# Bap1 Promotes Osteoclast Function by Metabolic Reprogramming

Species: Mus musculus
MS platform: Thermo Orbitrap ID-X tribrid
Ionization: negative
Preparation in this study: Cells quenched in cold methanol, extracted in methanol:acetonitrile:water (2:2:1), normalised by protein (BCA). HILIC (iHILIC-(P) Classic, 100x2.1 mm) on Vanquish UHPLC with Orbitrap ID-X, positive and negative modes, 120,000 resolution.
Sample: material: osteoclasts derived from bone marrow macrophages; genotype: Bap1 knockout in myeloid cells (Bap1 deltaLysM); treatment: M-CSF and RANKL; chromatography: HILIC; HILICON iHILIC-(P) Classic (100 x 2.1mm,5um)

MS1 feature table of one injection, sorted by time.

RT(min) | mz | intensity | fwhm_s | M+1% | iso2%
7.78 | 93.009 | 3.6e4 | 75 | - | -
7.78 | 100.986 | 1.7e4 | 10 | - | -
7.78 | 489.054 | 1.6e4 | 10 | 41 | -
7.78 | 262.953 | 1.3e4 | 11 | - | -
7.78 | 190.036 | 1.3e4 | 8 | - | -
7.78 | 111.020 | 8.6e3 | 29 | - | -
7.78 | 261.073 | 6.7e3 | 10 | - | -
7.78 | 266.034 | 3.7e3 | 13 | - | -
7.78 | 198.954 | 3.6e3 | 49 | - | -
7.78 | 138.987 | 2.1e3 | 19 | - | -
7.78 | 209.976 | 2.0e3 | 10 | - | -
7.81 | 194.906 | 2.3e4 | 9 | - | -
7.81 | 91.030 | 1.8e4 | 23 | - | -
7.81 | 468.561 | 8.4e3 | 10 | 36 | -
7.81 | 99.926 | 7.8e3 | 32 | - | -
7.81 | 247.057 | 6.6e3 | 8 | - | -
7.81 | 229.047 | 4.9e3 | 9 | - | -
7.81 | 203.104 | 4.9e3 | 10 | - | -
7.81 | 93.019 | 3.6e3 | 40 | - | -
7.81 | 236.024 | 3.3e3 | 8 | - | -
7.81 | 527.972 | 2.9e3 | 9 | - | -
7.81 | 868.299 | 2.3e3 | 17 | - | -
7.81 | 868.285 | 1.8e3 | 13 | - | -
7.81 | 267.233 | 1.4e3 | 23 | - | -
7.81 | 84.028 | 1.3e3 | 32 | - | -
7.84 | 527.958 | 1.5e4 | 11 | 17 | 17
7.84 | 489.057 | 8.9e3 | 13 | 76 | -
7.84 | 263.476 | 8.0e3 | 11 | 17 | -
7.84 | 252.491 | 7.0e3 | 11 | - | -
7.84 | 587.979 | 4.3e3 | 11 | - | -
7.84 | 170.997 | 2.5e3 | 26 | - | -
7.84 | 90.971 | 2.1e3 | 17 | - | -
7.84 | 325.701 | 1.8e3 | 11 | - | -
7.84 | 129.092 | 1.2e3 | 57 | - | -
7.87 | 196.923 | 1.8e4 | 10 | - | -
7.87 | 118.942 | 1.5e4 | 15 | - | -
7.87 | 338.066 | 1.3e4 | 11 | 10 | -
7.87 | 426.023 | 6.5e3 | 15 | - | -
7.87 | 603.952 | 3.6e3 | 8 | - | -
7.87 | 143.916 | 2.0e3 | 15 | - | -
7.87 | 218.944 | 1.9e3 | 13 | - | -
7.87 | 253.914 | 1.2e3 | 8 | - | -
7.87 | 384.985 | 1.2e3 | 8 | - | -
7.91 | 174.937 | 2.4e4 | 11 | - | -
7.91 | 118.942 | 1.7e4 | 13 | - | -
7.91 | 96.962 | 1.5e4 | 10 | 10 | 20
7.91 | 252.915 | 1.1e4 | 11 | - | -
7.91 | 216.909 | 8.7e3 | 10 | - | -
7.91 | 97.959 | 7.9e3 | 11 | - | -
7.91 | 650.158 | 7.2e3 | 8 | 29 | -
7.91 | 96.962 | 6.1e3 | 8 | - | -
7.91 | 324.574 | 6.1e3 | 10 | 28 | -
7.91 | 95.952 | 3.3e3 | 13 | - | -
7.91 | 303.131 | 2.6e3 | 8 | - | -
7.91 | 79.957 | 2.3e3 | 10 | - | -
7.91 | 156.927 | 2.0e3 | 8 | - | -
7.91 | 184.986 | 1.9e3 | 10 | - | -
7.94 | 93.001 | 1.6e4 | 35 | 5 | -
7.94 | 270.926 | 1.3e4 | 15 | - | -
7.94 | 91.024 | 1.8e3 | 36 | - | -
7.94 | 348.903 | 1.7e3 | 11 | - | -
7.94 | 134.916 | 1.4e3 | 19 | - | -
7.97 | 309.507 | 2.0e4 | 8 | - | -
7.97 | 488.562 | 5.1e3 | 11 | 60 | -
7.97 | 665.217 | 4.2e3 | 11 | - | -
7.97 | 310.008 | 2.5e3 | 15 | - | -
7.97 | 82.453 | 2.4e3 | 8 | - | -
7.97 | 158.934 | 1.8e3 | 11 | - | -
7.97 | 82.454 | 1.7e3 | 8 | - | -
8.00 | 194.906 | 2.1e4 | 8 | - | -
8.00 | 100.986 | 1.7e4 | 17 | - | -
8.00 | 156.946 | 1.5e4 | 36 | - | -
8.00 | 588.076 | 1.4e4 | 10 | 24 | -
8.00 | 488.565 | 1.1e4 | 9 | - | -
8.00 | 743.066 | 9.8e3 | 11 | - | -
8.00 | 288.131 | 4.0e3 | 9 | - | -
8.00 | 634.069 | 3.3e3 | 9 | 76 | -
8.00 | 691.186 | 3.0e3 | 10 | - | -
8.00 | 260.125 | 2.9e3 | 11 | - | -
8.00 | 242.115 | 2.8e3 | 13 | - | -
8.00 | 87.004 | 2.3e3 | 70 | - | -
8.00 | 149.047 | 1.8e3 | 21 | - | -
8.00 | 117.046 | 1.6e3 | 41 | - | -
8.03 | 174.957 | 3.2e4 | 8 | - | -
8.03 | 275.089 | 5.9e3 | 9 | - | -
8.03 | 243.062 | 3.7e3 | 9 | - | -
8.03 | 336.039 | 2.7e3 | 18 | - | -
8.03 | 457.539 | 2.2e3 | 13 | - | -
8.07 | 128.035 | 3.6e4 | 28 | - | -
8.07 | 74.025 | 2.8e4 | 26 | - | -
8.07 | 75.009 | 2.0e4 | 64 | - | -
8.07 | 68.017 | 3.9e3 | 16 | - | -
8.07 | 67.905 | 2.2e3 | 13 | - | -
8.10 | 289.068 | 3.7e4 | 11 | 10 | -
8.10 | 261.073 | 2.2e4 | 11 | - | -
8.10 | 271.057 | 1.5e4 | 11 | - | -
8.10 | 114.936 | 8.8e3 | 62 | - | -
8.10 | 130.051 | 7.7e3 | 267 | - | -
8.10 | 144.030 | 6.2e3 | 7 | - | -
8.10 | 236.105 | 3.8e3 | 16 | - | -
